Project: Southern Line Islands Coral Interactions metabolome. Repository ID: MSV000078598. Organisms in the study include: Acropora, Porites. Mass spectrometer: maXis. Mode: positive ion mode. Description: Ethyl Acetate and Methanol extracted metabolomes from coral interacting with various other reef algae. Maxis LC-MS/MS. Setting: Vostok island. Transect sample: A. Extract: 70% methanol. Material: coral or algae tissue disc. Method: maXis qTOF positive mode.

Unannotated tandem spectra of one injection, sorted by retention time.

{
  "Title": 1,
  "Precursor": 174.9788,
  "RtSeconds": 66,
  "mzs": [116.980, 118.966, 120.958, 122.950, 124.976, 127.170, 133.979, 134.060, 134.942, 138.952, 139.949, 140.958, 151.950, 156.957, 157.958],
  "intensities": [4614, 2392, 3589, 3418, 4531, 2905, 4531, 1367, 2649, 9999, 3759, 5043, 2478, 5639, 2051]
}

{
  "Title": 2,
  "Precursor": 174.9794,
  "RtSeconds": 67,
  "mzs": [106.070, 106.992, 108.969, 116.973, 118.966, 120.951, 122.095, 122.939, 128.945, 129.006, 129.099, 130.078, 134.939, 136.937, 138.956, 139.949, 145.955, 148.935, 154.911, 156.962, 157.963, 166.955],
  "intensities": [4137, 3218, 5401, 6205, 3791, 4252, 4252, 5401, 4482, 3906, 4710, 3563, 3676, 3448, 3448, 4825, 4137, 2987, 4137, 9999, 4598, 3448]
}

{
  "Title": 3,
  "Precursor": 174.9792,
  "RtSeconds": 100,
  "mzs": [59.042, 106.988, 116.976, 118.063, 118.943, 120.957, 122.949, 123.021, 127.930, 129.049, 135.924, 138.952, 147.105, 148.940, 150.956, 156.960, 157.156, 158.953, 159.086, 161.940],
  "intensities": [4174, 3913, 4521, 3391, 3740, 4260, 6606, 3564, 2783, 3303, 2868, 4521, 4782, 3825, 3740, 9999, 1478, 4433, 2868, 3391]
}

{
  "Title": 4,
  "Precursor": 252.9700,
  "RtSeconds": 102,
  "mzs": [109.098, 143.067, 152.950, 156.973, 168.928, 173.924, 178.958, 180.921, 198.928, 200.932, 205.053, 205.906, 206.031, 208.927, 212.086, 214.939, 216.938, 224.859, 234.822, 234.943, 235.952, 236.943],
  "intensities": [2147, 3020, 2954, 2617, 2751, 2483, 2281, 2416, 6708, 3960, 2348, 2080, 2214, 2885, 2685, 2751, 6039, 2885, 2954, 9999, 3757, 2147]
}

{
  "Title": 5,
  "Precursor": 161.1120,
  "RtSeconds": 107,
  "mzs": [91.053, 97.958, 106.961, 107.074, 115.055, 116.054, 117.070, 119.027, 122.948, 128.052, 129.024, 131.065, 142.063, 143.074, 144.078, 146.073],
  "intensities": [2937, 2237, 3008, 3286, 5102, 3706, 6435, 2656, 2098, 3147, 2517, 2168, 3286, 8671, 9999, 2517]
}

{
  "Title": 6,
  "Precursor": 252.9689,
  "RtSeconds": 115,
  "mzs": [50.000, 151.151, 171.966, 174.034, 177.080, 178.931, 183.033, 183.912, 191.958, 198.927, 199.923, 200.934, 208.930, 214.951, 216.934, 220.945, 232.971, 234.948, 235.942],
  "intensities": [3425, 1296, 3239, 4167, 3518, 3056, 2685, 3239, 4167, 6757, 3982, 3703, 3889, 2871, 9999, 3703, 3889, 9164, 2130]
}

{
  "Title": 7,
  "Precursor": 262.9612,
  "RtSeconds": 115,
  "mzs": [105.875, 120.054, 130.980, 148.113, 153.093, 154.928, 164.008, 169.918, 179.016, 189.170, 198.929, 200.945, 226.914, 227.931, 234.951, 252.952],
  "intensities": [504, 1932, 2942, 3696, 3193, 4118, 3361, 2773, 4284, 2269, 9999, 5375, 3781, 2353, 6889, 2522]
}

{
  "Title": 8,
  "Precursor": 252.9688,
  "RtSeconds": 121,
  "mzs": [99.023, 128.957, 130.946, 142.079, 168.975, 176.932, 176.961, 177.155, 180.923, 185.021, 198.911, 198.931, 199.930, 200.924, 208.928, 212.919, 216.935, 217.897, 234.951, 236.940, 239.937, 252.972],
  "intensities": [1506, 2146, 1553, 1644, 1781, 2237, 2329, 1963, 1826, 1963, 4018, 2922, 2420, 2192, 1918, 1872, 5205, 2009, 9999, 3059, 2237, 1872]
}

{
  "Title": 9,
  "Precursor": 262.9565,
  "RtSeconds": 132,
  "mzs": [95.000, 108.090, 135.094, 136.928, 138.917, 153.914, 162.932, 164.925, 165.969, 175.160, 176.914, 180.907, 198.917, 198.937, 206.926, 210.899, 212.939, 224.113, 226.921, 228.921, 244.814, 244.933],
  "intensities": [2012, 2988, 2470, 2069, 2298, 2873, 2644, 3217, 2069, 3276, 2298, 2356, 2585, 2413, 3217, 2241, 1839, 2413, 1897, 3047, 2644, 9999]
}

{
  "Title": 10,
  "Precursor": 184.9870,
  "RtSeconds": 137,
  "mzs": [88.954, 98.960, 100.929, 100.956, 103.052, 117.957, 117.974, 118.964, 120.955, 124.971, 126.964, 133.982, 134.946, 138.965, 142.982, 143.966, 144.930, 146.969, 152.953, 159.965, 174.986, 176.903],
  "intensities": [4882, 2636, 4262, 4108, 3410, 3952, 2636, 3178, 2403, 4030, 9999, 3257, 1783, 3642, 3100, 4729, 1705, 3178, 2636, 2248, 3178, 3022]
}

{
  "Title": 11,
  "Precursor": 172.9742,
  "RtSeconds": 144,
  "mzs": [63.062, 108.955, 111.007, 116.931, 120.950, 121.951, 133.979, 134.940, 138.951, 152.945, 156.961, 166.953],
  "intensities": [2827, 5170, 2690, 2690, 2759, 2966, 3447, 3034, 9999, 2827, 3171, 1931]
}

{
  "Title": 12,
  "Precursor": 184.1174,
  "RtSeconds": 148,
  "mzs": [88.951, 98.958, 98.979, 103.047, 103.977, 105.069, 107.964, 115.966, 116.974, 122.939, 124.975, 126.966, 130.948, 133.979, 138.962, 140.959, 142.981, 143.005, 153.971, 156.965, 158.950, 164.973],
  "intensities": [4284, 3215, 3125, 3303, 3571, 4643, 4643, 4018, 4018, 4284, 2946, 3750, 3303, 9999, 2946, 4284, 4643, 3750, 3034, 4018, 3481, 4553]
}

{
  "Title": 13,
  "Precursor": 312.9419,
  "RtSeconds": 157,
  "mzs": [116.934, 125.096, 134.937, 136.930, 136.993, 140.921, 140.994, 151.149, 173.130, 206.880, 216.928, 242.939, 252.911, 256.886, 258.894, 260.934, 262.941, 276.907, 288.931, 294.909, 294.933, 311.172],
  "intensities": [5122, 3496, 2683, 3901, 3088, 3984, 3088, 3820, 2357, 4228, 3332, 1301, 4472, 3820, 9999, 813, 4553, 3415, 2846, 5039, 3252, 1463]
}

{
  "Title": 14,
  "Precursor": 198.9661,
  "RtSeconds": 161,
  "mzs": [97.015, 101.949, 106.990, 120.950, 122.948, 133.873, 138.950, 156.966, 158.970, 174.976, 175.970, 176.966, 176.981],
  "intensities": [3769, 3615, 2539, 2076, 2461, 3691, 9999, 2693, 1615, 6459, 4768, 3462, 7382]
}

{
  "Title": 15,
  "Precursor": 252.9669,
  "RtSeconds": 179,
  "mzs": [94.028, 111.082, 123.041, 138.963, 146.974, 149.906, 158.922, 168.980, 174.016, 178.918, 181.925, 183.912, 184.966, 191.010, 198.927, 206.935, 216.938, 218.917, 230.930, 234.949, 235.935, 236.936],
  "intensities": [2580, 2773, 2258, 2580, 3161, 2387, 2129, 2968, 2064, 5678, 2387, 2968, 2773, 2773, 5937, 2258, 8319, 2451, 3095, 9999, 2773, 2839]
}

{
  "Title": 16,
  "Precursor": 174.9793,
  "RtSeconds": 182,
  "mzs": [76.910, 97.956, 116.933, 116.969, 118.929, 120.926, 120.951, 122.946, 134.941, 137.976, 138.950, 139.950, 140.945, 140.959, 150.958, 155.980, 156.963, 156.979, 157.845, 157.959, 158.970, 170.955],
  "intensities": [2663, 2722, 2959, 2248, 2602, 2602, 2012, 5976, 2839, 1953, 9999, 2663, 5737, 2425, 2663, 2190, 4851, 2367, 2959, 2248, 3371, 3076]
}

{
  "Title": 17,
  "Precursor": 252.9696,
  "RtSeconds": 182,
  "mzs": [121.112, 139.011, 140.123, 140.913, 154.040, 154.980, 165.897, 178.955, 183.909, 198.932, 199.927, 200.926, 201.920, 208.924, 216.939, 232.958, 234.939, 235.948, 235.969, 236.162, 241.044, 248.923],
  "intensities": [3217, 3217, 3740, 3913, 3999, 3130, 4260, 3564, 3044, 4087, 4521, 3217, 4174, 2868, 9999, 3652, 5566, 3217, 3999, 3652, 4174, 3825]
}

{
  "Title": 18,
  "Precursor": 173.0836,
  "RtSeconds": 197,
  "mzs": [98.975, 116.932, 117.057, 120.963, 138.953, 145.050, 154.948, 156.961],
  "intensities": [3945, 4128, 3852, 5043, 9999, 3027, 3393, 9081]
}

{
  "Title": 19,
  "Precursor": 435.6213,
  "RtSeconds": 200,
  "mzs": [95.027, 112.049, 118.080, 127.096, 135.029, 136.061, 147.082, 152.056, 161.060, 216.091, 217.084, 254.128, 284.872, 296.868, 334.845, 347.807, 354.318, 368.358, 371.217, 392.880, 403.021, 408.075],
  "intensities": [2920, 9198, 2993, 3503, 3576, 5766, 2993, 9999, 2993, 5839, 3357, 2920, 2846, 3576, 4013, 3066, 4379, 3650, 3723, 3796, 3940, 3503]
}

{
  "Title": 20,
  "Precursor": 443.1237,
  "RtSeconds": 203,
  "mzs": [135.034, 136.062, 152.057, 153.054, 164.108, 167.025, 205.041, 211.142, 217.085, 242.152, 245.113, 272.148, 305.128, 329.976, 330.953, 354.888, 356.191, 361.151, 372.196, 378.892, 418.882, 425.072],
  "intensities": [2995, 5829, 9999, 4170, 3689, 2300, 2085, 2995, 2138, 2085, 2353, 2246, 2673, 2619, 2192, 2353, 2138, 2406, 2512, 2566, 2246, 2138]
}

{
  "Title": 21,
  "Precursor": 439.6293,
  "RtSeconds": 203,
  "mzs": [112.047, 126.068, 129.101, 136.060, 137.058, 152.055, 164.036, 185.126, 216.083, 261.131, 273.941, 296.053, 306.144, 327.097, 345.206, 348.851, 352.833, 355.935, 379.198, 393.200, 395.331, 410.028],
  "intensities": [2378, 2433, 2270, 9999, 2595, 3730, 2108, 2541, 2162, 2324, 2162, 2054, 2541, 1999, 2108, 2378, 2863, 2108, 2702, 2973, 1999, 3027]
}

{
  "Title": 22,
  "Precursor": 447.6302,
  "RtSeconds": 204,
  "mzs": [116.073, 133.085, 136.060, 144.076, 152.056, 153.054, 170.090, 173.104, 314.979, 346.009, 348.182, 364.978, 367.385, 375.351, 378.009, 381.368, 386.766, 387.804, 389.845, 403.685, 407.971, 445.241],
  "intensities": [4284, 3303, 4284, 4643, 9999, 4375, 4284, 3571, 3928, 3393, 5624, 3481, 4018, 3928, 3215, 3481, 3659, 3571, 4018, 4553, 3215, 3215]
}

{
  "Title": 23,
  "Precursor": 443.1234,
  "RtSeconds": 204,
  "mzs": [59.914, 72.907, 134.039, 136.062, 137.045, 140.071, 152.057, 153.064, 157.101, 165.063, 179.072, 187.008, 216.087, 217.116, 241.103, 258.148, 294.063, 308.702, 345.048, 366.866, 388.200, 391.245],
  "intensities": [1621, 1437, 1529, 6083, 1467, 1590, 9999, 1345, 1345, 1467, 1774, 1529, 2783, 1376, 1499, 1467, 1406, 1560, 1590, 1743, 1499, 1529]
}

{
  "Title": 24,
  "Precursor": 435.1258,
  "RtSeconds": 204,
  "mzs": [76.994, 110.021, 112.049, 123.089, 127.049, 129.102, 136.060, 161.055, 200.983, 205.209, 220.097, 305.051, 315.022, 333.972, 339.869, 360.849, 370.677, 385.089, 386.074, 389.876, 397.701, 418.710],
  "intensities": [1471, 1206, 1177, 1382, 1941, 1235, 9999, 2617, 1177, 1177, 1294, 1147, 1235, 1765, 1412, 1294, 1265, 1177, 1294, 1177, 1500, 1529]
}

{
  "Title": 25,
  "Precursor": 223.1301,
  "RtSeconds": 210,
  "mzs": [62.998, 96.995, 103.049, 114.954, 116.928, 116.971, 117.073, 120.952, 123.067, 126.966, 134.938, 138.962, 139.989, 143.071, 143.956, 144.080, 156.939, 166.956, 167.117, 175.117, 188.956, 209.087],
  "intensities": [2456, 1578, 2149, 1798, 3376, 1754, 2280, 1666, 1974, 1842, 1974, 3071, 2236, 2106, 1622, 9999, 2280, 2544, 1666, 1886, 1622, 1886]
}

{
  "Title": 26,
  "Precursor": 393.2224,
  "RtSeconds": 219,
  "mzs": [143.003, 144.062, 149.024, 159.078, 171.080, 173.140, 180.123, 182.076, 186.135, 193.071, 201.135, 205.994, 237.121, 251.110, 257.113, 281.109, 326.147, 330.362, 335.111, 377.896, 380.206, 381.717],
  "intensities": [5258, 3815, 9999, 5258, 4845, 4639, 3607, 4741, 4020, 4535, 4330, 4020, 4330, 4020, 3607, 5154, 4535, 3711, 4330, 4431, 3815, 4122]
}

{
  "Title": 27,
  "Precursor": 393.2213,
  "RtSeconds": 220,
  "mzs": [91.057, 102.056, 113.073, 113.090, 117.018, 120.080, 127.029, 129.104, 146.059, 149.025, 226.165, 253.165, 271.144, 272.112, 289.866, 296.186, 304.891, 309.220, 327.958, 331.116, 332.199, 387.154],
  "intensities": [6269, 5735, 5201, 6666, 5866, 5601, 7466, 5335, 5335, 5735, 6135, 5466, 5735, 5735, 5466, 8003, 6269, 7203, 7331, 6404, 7600, 9999]
}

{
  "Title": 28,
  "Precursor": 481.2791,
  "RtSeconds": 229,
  "mzs": [120.081, 129.102, 152.127, 187.882, 200.135, 202.059, 210.094, 224.098, 240.134, 277.023, 277.878, 298.145, 300.887, 360.909, 362.799, 373.303, 394.212, 412.211, 426.846, 456.321, 463.989, 477.223],
  "intensities": [7290, 8543, 7498, 9999, 7290, 8122, 7082, 6874, 9167, 7914, 6874, 9375, 6874, 7706, 8543, 8122, 9999, 7290, 9583, 6874, 7706, 8122]
}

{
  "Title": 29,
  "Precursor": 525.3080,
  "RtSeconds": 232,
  "mzs": [131.117, 169.136, 175.065, 187.141, 201.122, 281.236, 286.134, 296.159, 336.085, 349.878, 351.839, 369.180, 373.749, 392.822, 394.318, 409.841, 410.423, 413.226, 416.900, 430.882, 454.265, 460.655],
  "intensities": [6872, 7812, 6560, 6249, 7184, 6090, 7342, 6249, 6872, 7030, 6872, 6560, 7654, 7965, 9999, 7030, 7184, 7342, 6719, 6872, 7184, 7184]
}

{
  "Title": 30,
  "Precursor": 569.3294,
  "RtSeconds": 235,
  "mzs": [129.101, 142.069, 199.063, 235.078, 239.046, 243.144, 272.171, 321.231, 344.183, 361.204, 364.871, 365.217, 420.868, 457.176, 483.066, 489.206, 494.667, 497.437, 510.210, 514.589, 536.794, 547.257],
  "intensities": [7221, 7778, 7963, 7963, 7406, 9442, 7592, 8705, 8149, 6479, 8149, 6293, 7406, 9257, 6664, 6664, 6479, 9999, 6479, 9071, 7406, 6479]
}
